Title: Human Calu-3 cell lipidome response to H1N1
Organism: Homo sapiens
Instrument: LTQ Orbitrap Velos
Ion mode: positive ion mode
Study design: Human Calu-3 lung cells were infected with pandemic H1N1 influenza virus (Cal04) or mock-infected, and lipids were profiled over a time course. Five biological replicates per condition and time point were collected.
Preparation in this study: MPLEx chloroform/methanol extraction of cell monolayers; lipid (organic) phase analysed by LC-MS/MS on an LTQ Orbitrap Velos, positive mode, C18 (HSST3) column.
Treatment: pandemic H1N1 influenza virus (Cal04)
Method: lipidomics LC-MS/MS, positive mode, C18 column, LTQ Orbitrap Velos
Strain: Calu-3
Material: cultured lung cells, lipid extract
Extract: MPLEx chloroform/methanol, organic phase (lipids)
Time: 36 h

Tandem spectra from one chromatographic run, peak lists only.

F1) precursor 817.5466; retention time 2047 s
(120.9662,5)  (163.1115,17)  (178.1202,4)  (184.0727,83)  (185.0768,8)  (219.1736,100)  (270.2876,3)  (283.0178,5)  (320.8474,5)  (339.2886,5)  (358.2883,4)  (427.3106,4)  (483.0933,4)  (584.9097,4)  (739.7148,4)

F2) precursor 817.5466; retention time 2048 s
(184.2247,3)  (219.0868,9)  (337.3966,2)  (409.2646,3)  (432.2939,2)  (443.3566,5)  (457.2512,9)  (459.2133,12)  (460.4516,4)  (461.3892,4)  (462.1119,4)  (463.2229,4)  (479.2452,22)  (481.2350,14)  (507.3279,7)  (519.3221,2)  (535.4323,4)  (541.5259,4)  (551.0090,4)  (576.3135,50)  (602.4759,3)  (632.3574,100)  (633.4486,5)  (688.3077,15)  (701.7760,2)  (709.6648,3)  (717.8820,3)  (719.1958,3)  (722.1833,4)  (754.4215,3)  (758.6257,7)  (781.7972,5)  (782.5359,2)  (789.4424,3)  (799.4795,25)  (800.2100,4)

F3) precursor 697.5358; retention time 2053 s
(265.1934,4)  (342.1698,5)  (365.2626,3)  (381.1299,5)  (384.3371,4)  (391.3275,3)  (423.4285,4)  (441.2305,6)  (473.0831,3)  (481.2934,4)  (511.2845,3)  (556.8419,4)  (571.3674,4)  (577.5712,12)  (598.4653,5)  (599.5866,100)  (603.5660,4)  (607.8986,4)  (609.6696,3)  (612.0219,5)  (612.7215,3)  (615.4257,3)  (621.8663,5)  (636.8790,3)  (637.4853,10)  (638.5478,8)  (641.2740,21)  (651.3360,3)  (653.2435,11)  (655.2079,26)  (661.2405,9)  (670.4655,4)  (675.0657,9)  (679.4307,25)  (680.4675,18)  (686.1832,4)

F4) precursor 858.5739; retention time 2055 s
(184.0220,100)  (207.8114,16)  (304.1653,8)  (453.9940,9)  (467.4240,11)  (471.0881,14)  (481.4216,11)  (498.4622,10)  (504.1546,23)  (518.1581,9)  (530.4376,8)  (560.1783,8)  (622.0919,9)  (639.6057,8)  (660.9585,9)  (673.6572,52)  (675.8621,22)  (691.5703,16)  (697.6298,11)  (702.3169,8)  (714.5400,8)  (726.3811,11)  (769.6293,10)  (771.5990,26)  (773.0529,32)  (776.1072,10)  (797.2679,12)  (799.4468,41)  (800.5150,8)  (815.5946,9)  (822.6870,10)  (825.4814,7)  (828.1422,16)  (830.3092,9)  (840.4285,14)  (841.3711,42)

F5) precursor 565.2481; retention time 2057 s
(215.0862,3)  (241.1390,3)  (271.1900,8)  (279.1104,6)  (335.1203,15)  (364.2188,3)  (365.2896,5)  (371.0669,4)  (423.4272,5)  (424.5156,14)  (453.1973,6)  (504.4250,3)  (505.2472,3)  (507.4346,2)  (509.1847,100)  (546.4698,9)  (547.4302,55)  (548.3422,10)

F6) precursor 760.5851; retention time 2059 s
(183.9568,100)  (280.9532,5)  (281.9746,2)  (283.0344,3)  (431.1057,4)  (503.2328,3)  (504.1756,4)  (505.1962,6)  (547.3431,3)  (575.5371,5)  (606.6440,4)  (619.0769,2)  (619.6835,9)  (701.1930,7)  (724.5101,2)  (729.6823,3)  (742.5845,20)  (743.5555,7)

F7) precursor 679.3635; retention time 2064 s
(251.2655,5)  (289.2032,9)  (293.2713,7)  (309.0378,5)  (321.2046,5)  (340.3026,7)  (390.2788,6)  (423.1967,11)  (447.4588,7)  (479.6942,5)  (490.5613,15)  (507.3806,6)  (519.4422,11)  (520.5286,5)  (525.2186,18)  (536.5303,4)  (539.9449,4)  (549.2954,7)  (557.1605,10)  (559.4559,10)  (571.1575,15)  (580.5391,7)  (585.2820,5)  (587.2015,5)  (592.5005,10)  (597.3189,12)  (603.5988,10)  (607.5312,9)  (615.6930,12)  (618.4027,7)  (619.4672,11)  (634.8629,10)  (636.4675,8)  (661.3550,100)  (662.5516,75)  (663.2786,6)

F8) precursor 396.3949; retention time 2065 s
(96.0742,4)  (109.0271,5)  (145.0294,7)  (149.0596,4)  (171.0809,4)  (184.0187,11)  (189.0766,6)  (193.0204,9)  (203.9200,4)  (217.0387,3)  (223.0869,17)  (233.1815,19)  (234.2614,4)  (240.9762,4)  (245.1925,4)  (254.3020,6)  (256.0241,4)  (293.2142,15)  (311.0543,13)  (320.2536,5)  (323.3738,6)  (333.2293,9)  (338.1259,15)  (348.9829,4)  (350.1111,11)  (351.2189,14)  (352.2788,21)  (353.1709,11)  (354.1560,23)  (355.0625,10)  (356.1808,5)  (362.1742,11)  (363.2951,8)  (378.2150,100)  (379.3662,39)  (387.9936,10)

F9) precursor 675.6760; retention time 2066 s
(184.9820,11)  (229.0940,12)  (307.3688,15)  (311.3605,9)  (338.2788,10)  (350.1149,8)  (369.0336,9)  (417.3573,11)  (472.4394,11)  (483.3841,8)  (515.3596,9)  (524.1543,41)  (532.4089,10)  (534.3412,12)  (555.1685,9)  (590.3744,8)  (600.7828,14)  (603.9537,9)  (607.4545,8)  (612.2545,8)  (613.2290,16)  (615.1987,50)  (616.5052,37)  (617.6270,33)  (619.1962,23)  (622.0048,8)  (629.7094,10)  (631.4330,13)  (632.8455,23)  (639.7368,8)  (643.3172,32)  (646.0428,8)  (649.2051,10)  (657.4493,100)  (658.3818,41)  (666.7065,16)

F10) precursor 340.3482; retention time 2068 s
(241.1906,2)  (256.2883,3)  (270.2796,3)  (284.2811,3)  (303.2860,2)  (305.2684,43)  (322.2838,5)  (323.2882,100)

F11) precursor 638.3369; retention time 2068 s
(132.8627,7)  (198.1988,8)  (200.2115,7)  (338.3374,10)  (471.6961,6)  (525.1804,8)  (526.1824,32)  (546.8983,7)  (581.2393,18)  (582.2449,100)

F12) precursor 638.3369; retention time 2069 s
(311.3712,2)  (377.2330,2)  (398.0048,2)  (453.3159,3)  (526.2480,5)  (553.1614,6)  (578.4503,4)  (580.8292,4)  (581.5081,14)  (582.2760,100)  (583.0721,3)  (611.1297,4)  (620.1741,8)  (621.3541,59)

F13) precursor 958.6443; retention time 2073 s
(539.2382,7)  (564.2713,9)  (605.2501,6)  (618.8933,6)  (621.3518,100)  (680.1801,6)  (716.4509,7)  (759.5201,8)  (812.2870,37)  (814.0741,16)  (815.4670,7)  (816.6975,8)  (844.5350,11)  (860.1929,12)  (866.1757,6)  (869.9296,10)  (870.7708,9)  (873.4164,28)  (874.8547,13)  (884.8429,8)  (885.5265,11)  (888.6604,11)  (893.8296,13)  (894.8552,10)  (897.4209,13)  (898.4934,29)  (900.2235,10)  (914.4019,13)  (919.0436,14)  (922.8929,20)  (928.6090,22)  (940.4631,42)  (941.7299,17)  (942.3676,8)  (947.7008,6)  (953.5103,18)

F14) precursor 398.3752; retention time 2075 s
(128.0500,9)  (149.1222,12)  (178.0439,7)  (179.1682,12)  (219.1160,8)  (223.1247,7)  (224.0862,22)  (225.1919,5)  (226.1100,12)  (232.0789,17)  (274.1010,19)  (276.9810,22)  (289.1664,31)  (300.1471,12)  (309.9154,100)  (324.3296,14)  (333.1816,24)  (339.7913,23)  (349.9202,18)  (354.0432,36)  (355.1068,17)  (357.4031,8)  (361.7234,8)  (362.4175,32)  (369.9737,4)  (380.2321,40)  (381.1777,40)  (384.1660,9)  (396.1593,7)

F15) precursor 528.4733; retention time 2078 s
(215.0325,7)  (229.0740,5)  (248.0913,5)  (267.0384,4)  (307.2991,5)  (327.1817,4)  (345.8139,8)  (353.2148,9)  (382.3444,12)  (385.1894,4)  (388.0330,4)  (388.8202,4)  (393.3699,6)  (397.2542,5)  (408.3211,6)  (412.3004,7)  (425.4088,5)  (429.4139,5)  (441.2941,5)  (443.2072,13)  (450.1962,4)  (467.5448,12)  (468.2765,11)  (470.5151,24)  (471.8044,4)  (482.4753,6)  (484.0943,9)  (485.8489,12)  (492.0202,19)  (493.3751,7)  (494.5053,5)  (500.8411,9)  (506.3133,7)  (510.3602,100)  (511.4358,95)  (520.6224,4)

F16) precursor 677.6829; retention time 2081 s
(184.0057,27)  (259.1961,12)  (339.2120,12)  (355.3346,25)  (360.3990,15)  (361.7476,14)  (371.0886,10)  (398.1845,22)  (418.3008,17)  (427.3715,14)  (457.2679,20)  (460.4792,9)  (468.5575,19)  (485.4672,15)  (495.2436,12)  (505.3306,12)  (523.9605,13)  (531.4951,13)  (537.5472,18)  (571.4249,12)  (573.7675,22)  (579.5646,37)  (581.8546,37)  (587.4213,10)  (592.3050,16)  (595.3740,22)  (601.4670,17)  (617.3423,41)  (619.5517,12)  (633.5376,15)  (634.5283,21)  (641.5491,19)  (642.4185,24)  (648.7081,32)  (659.5609,100)  (668.5651,21)

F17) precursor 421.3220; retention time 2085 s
(128.1722,9)  (142.0751,4)  (151.1346,5)  (155.0095,10)  (207.0684,5)  (231.2594,5)  (239.2584,9)  (262.1040,8)  (267.2577,7)  (273.0654,4)  (275.2939,15)  (276.1773,28)  (277.1819,28)  (279.0094,3)  (289.1436,7)  (291.2678,5)  (294.2209,11)  (295.1641,14)  (299.3345,3)  (309.2282,5)  (321.1496,5)  (335.9325,5)  (337.0971,5)  (347.1246,5)  (359.8477,4)  (361.0896,21)  (362.1385,7)  (363.4038,6)  (377.1232,7)  (378.3774,5)  (379.3053,5)  (384.2430,4)  (385.3285,13)  (393.8975,5)  (403.2539,100)  (404.3420,12)

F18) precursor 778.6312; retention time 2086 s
(94.0630,3)  (133.9816,4)  (140.8316,4)  (166.8935,4)  (184.0728,100)  (185.0767,9)  (185.8122,3)  (230.7971,4)  (261.8055,3)  (468.8052,4)  (509.6875,4)  (530.9387,4)  (571.2672,5)  (650.3284,5)  (683.2291,21)  (683.6899,4)  (725.4333,4)

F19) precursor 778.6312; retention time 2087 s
(184.0768,69)  (235.9694,16)  (340.3273,15)  (375.1906,10)  (443.0383,10)  (464.8661,9)  (467.5522,10)  (474.9749,9)  (478.5064,9)  (539.7258,11)  (583.7717,9)  (586.2614,14)  (595.6365,18)  (611.7086,10)  (637.6260,30)  (638.4636,9)  (642.5950,13)  (651.5847,16)  (655.5332,15)  (659.1299,13)  (661.1492,14)  (678.5948,12)  (683.3678,30)  (687.2347,9)  (693.2759,38)  (694.3201,11)  (714.5656,20)  (718.5282,27)  (719.4851,15)  (722.4083,13)  (734.2361,21)  (735.3829,28)  (750.2748,18)  (760.6254,100)  (761.3845,17)  (762.4927,11)

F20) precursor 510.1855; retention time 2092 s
(104.1069,13)  (184.0724,3)  (223.0513,19)  (224.0548,9)  (230.9005,3)  (237.0788,100)  (238.0792,35)  (239.0752,79)  (241.0610,2)  (254.1624,2)  (279.1116,2)  (280.1190,6)  (313.0969,4)  (348.8647,5)  (397.0564,2)  (398.0601,3)  (454.1252,12)  (510.1873,19)

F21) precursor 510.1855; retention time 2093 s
(237.0197,12)  (238.0104,6)  (239.0051,12)  (452.0628,3)  (454.1966,3)  (460.3674,5)  (461.1361,100)  (492.4544,3)

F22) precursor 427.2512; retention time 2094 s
(111.0548,3)  (128.9812,12)  (141.1107,3)  (178.9234,18)  (246.9878,27)  (260.9857,34)  (269.1162,100)  (287.1325,24)  (329.0918,33)  (343.0630,3)  (409.3617,6)  (410.2485,4)

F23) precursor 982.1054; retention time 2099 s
(399.2842,5)  (501.0401,14)  (501.8929,4)  (573.2095,9)  (578.7565,15)  (601.1920,10)  (613.3174,4)  (643.3231,4)  (680.1266,5)  (685.4496,4)  (736.8711,5)  (764.4463,5)  (770.6962,5)  (802.7812,6)  (807.4371,4)  (855.2233,4)  (862.9009,5)  (863.5360,9)  (892.5361,4)  (895.8522,18)  (896.5974,4)  (901.4863,5)  (903.7148,4)  (911.5000,6)  (922.6676,6)  (924.0175,7)  (926.7726,4)  (932.5466,5)  (938.1508,12)  (944.7733,4)  (945.5675,5)  (949.3735,4)  (963.6788,17)  (965.0360,100)  (972.8876,4)  (976.4908,5)

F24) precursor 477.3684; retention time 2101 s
(154.9507,4)  (159.1642,4)  (191.0137,5)  (197.7815,5)  (219.0925,9)  (222.8430,5)  (252.7706,8)  (260.8820,3)  (270.0351,6)  (336.9398,8)  (348.2610,4)  (351.9359,5)  (375.3827,5)  (377.3438,6)  (389.8643,6)  (392.4776,9)  (393.1840,4)  (402.2002,3)  (415.4290,8)  (417.1042,12)  (418.1367,9)  (419.2313,4)  (419.9628,4)  (421.3609,6)  (428.8109,4)  (432.4285,5)  (433.8567,9)  (441.4515,12)  (442.1272,4)  (445.6760,13)  (449.2092,14)  (459.3415,100)  (460.3094,43)  (461.1577,9)  (468.2940,7)  (471.1917,6)

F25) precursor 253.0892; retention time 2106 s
(137.1144,3)  (141.0989,2)  (169.0892,12)  (175.0844,15)  (177.0398,11)  (193.0915,47)  (195.0901,53)  (197.1476,9)  (207.2244,18)  (210.9996,69)  (211.9937,3)  (217.2301,7)  (225.1893,2)  (235.2491,100)  (236.2184,4)

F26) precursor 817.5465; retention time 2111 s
(96.9948,5)  (120.9657,15)  (184.0726,100)  (185.0754,9)  (247.1263,6)  (290.2925,6)  (313.2716,24)  (385.2732,22)  (407.2544,26)  (433.2296,7)  (505.2328,23)  (531.9948,6)  (545.8516,6)  (601.9041,6)  (627.6534,5)  (721.6682,7)  (763.5610,5)

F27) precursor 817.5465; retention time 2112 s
(283.0604,5)  (313.2896,4)  (335.2654,3)  (407.4372,9)  (433.2913,24)  (459.2687,8)  (461.2215,4)  (462.3248,6)  (464.2629,3)  (479.3179,5)  (481.2054,7)  (483.3535,8)  (505.2621,100)  (507.4623,5)  (509.2297,5)  (522.2987,13)  (555.3696,5)  (561.3599,3)  (571.4955,4)  (574.4963,7)  (622.4579,5)  (632.5465,13)  (634.8713,6)  (638.3767,4)  (643.6402,4)  (655.2886,5)  (701.9764,5)  (744.3254,3)  (745.5464,4)  (758.6539,16)  (773.8453,9)  (775.4841,7)  (790.4615,4)  (799.5566,55)  (800.4915,15)  (801.9512,4)

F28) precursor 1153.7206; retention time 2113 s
(384.7807,8)  (393.9885,21)  (396.8082,15)  (468.8989,8)  (471.9796,14)  (480.5392,11)  (588.2218,40)  (700.1354,19)  (817.4281,32)  (826.5421,51)  (832.5160,21)  (839.5699,18)  (850.4170,11)  (886.4312,12)  (888.6553,22)  (892.4153,10)  (904.0181,13)  (939.3457,9)  (943.7692,100)  (958.7214,11)  (961.7394,39)  (993.8652,24)  (997.4801,14)  (1059.9642,30)  (1069.0812,21)  (1089.3304,11)  (1096.0570,42)  (1106.6367,12)  (1110.3182,32)  (1111.2061,20)  (1113.5166,21)  (1117.0735,28)  (1127.1454,39)  (1136.3934,26)  (1141.3059,48)  (1148.7043,10)

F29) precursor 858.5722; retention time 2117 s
(184.0621,66)  (283.0422,8)  (315.9915,6)  (327.2446,8)  (465.2967,7)  (503.2712,8)  (506.5191,8)  (518.5282,11)  (534.5223,16)  (576.2955,11)  (578.4838,6)  (579.3257,11)  (597.4259,11)  (598.8876,20)  (606.5939,10)  (630.4193,9)  (671.0328,11)  (673.7827,29)  (715.6193,8)  (733.3086,8)  (759.0973,16)  (770.7672,13)  (771.6379,57)  (773.4830,35)  (795.6539,15)  (798.7294,37)  (800.4436,9)  (801.4729,18)  (807.1348,10)  (814.3975,6)  (815.3341,10)  (827.1417,11)  (836.5503,27)  (840.5731,100)  (841.6185,37)  (842.6736,10)

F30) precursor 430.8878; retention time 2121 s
(208.8977,10)  (210.9107,5)  (311.3740,5)  (318.9191,54)  (320.9151,100)  (413.3191,3)

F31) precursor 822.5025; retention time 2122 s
(386.0991,29)  (604.3246,100)  (605.3694,3)  (763.5267,4)

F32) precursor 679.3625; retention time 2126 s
(183.0506,4)  (184.0903,9)  (267.1596,7)  (297.1727,4)  (310.0598,7)  (356.9245,4)  (359.1889,14)  (390.2479,5)  (395.2984,5)  (406.3697,8)  (429.2985,5)  (489.4261,9)  (505.4438,8)  (507.4551,8)  (538.7964,5)  (545.0261,4)  (555.2822,5)  (558.2990,16)  (561.2632,5)  (565.4244,5)  (580.5165,8)  (594.0995,22)  (597.0527,15)  (604.4880,7)  (605.6602,5)  (614.9637,11)  (615.8581,4)  (617.7311,10)  (619.2524,29)  (640.8787,4)  (643.5349,16)  (649.2982,5)  (656.9093,6)  (661.2349,100)  (662.3344,95)  (669.9548,4)

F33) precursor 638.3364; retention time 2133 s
(311.3230,4)  (432.1838,3)  (526.1538,4)  (553.2192,3)  (564.4526,4)  (579.3188,3)  (580.4931,3)  (581.2585,23)  (582.2482,100)  (620.4644,10)  (621.3395,76)

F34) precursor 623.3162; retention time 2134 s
(337.2511,7)  (378.1673,5)  (435.5169,2)  (510.2013,7)  (511.3059,10)  (566.2675,28)  (567.2946,100)  (593.2663,5)

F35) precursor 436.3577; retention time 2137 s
(98.9841,18)  (184.0753,1)  (210.9495,2)  (212.1067,4)  (212.9466,1)  (324.2318,36)  (436.3564,100)

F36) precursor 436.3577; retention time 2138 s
(211.0334,4)  (320.9140,3)  (321.8178,4)  (322.9072,7)  (324.1590,100)  (325.0239,22)  (376.0373,4)  (391.7886,2)  (418.2630,8)  (419.3756,6)

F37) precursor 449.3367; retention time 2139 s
(210.9033,10)  (218.0543,6)  (228.2229,9)  (242.9561,6)  (249.0574,13)  (301.9733,7)  (305.1849,10)  (306.3698,10)  (309.3816,10)  (313.2710,7)  (323.2744,8)  (329.2753,5)  (330.7394,9)  (335.3854,14)  (345.1050,9)  (346.9841,25)  (355.1979,13)  (361.1532,8)  (364.9938,27)  (383.2531,15)  (387.6535,11)  (389.2581,9)  (390.2342,15)  (393.2322,36)  (403.0142,6)  (404.4430,7)  (405.4375,7)  (406.8328,25)  (410.8555,11)  (414.3280,22)  (422.1780,7)  (422.7900,8)  (429.1198,7)  (431.4113,100)  (432.7433,34)  (440.9381,29)

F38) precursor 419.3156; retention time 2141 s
(85.0776,9)  (99.1384,2)  (113.0479,6)  (127.0364,41)  (141.0453,11)  (148.9520,9)  (261.0974,24)  (275.0423,100)  (279.2639,2)  (289.0841,22)  (293.1643,16)  (307.1456,7)

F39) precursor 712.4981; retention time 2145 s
(265.2326,2)  (291.1844,3)  (347.2906,3)  (364.2736,3)  (365.2562,100)  (366.0388,3)  (367.1306,2)  (377.2634,2)  (507.3316,4)  (508.4314,3)  (509.5056,2)  (517.3375,8)  (535.2990,16)  (537.3584,20)  (553.3127,24)  (567.6365,2)  (614.5404,2)  (626.7443,4)  (651.7085,2)  (652.5189,3)  (653.4766,4)  (662.6068,3)  (667.7645,3)  (669.5770,6)  (676.3678,3)  (685.1586,7)  (694.4985,16)  (695.4314,4)  (703.9088,6)

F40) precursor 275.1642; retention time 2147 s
(113.1251,8)  (123.1498,7)  (127.0562,7)  (145.0560,29)  (155.0853,20)  (201.1071,17)  (205.1691,19)  (215.0539,5)  (218.1270,4)  (219.1232,21)  (233.1033,7)  (240.2493,23)  (246.9141,3)  (257.2516,100)  (258.0858,15)  (270.3293,16)
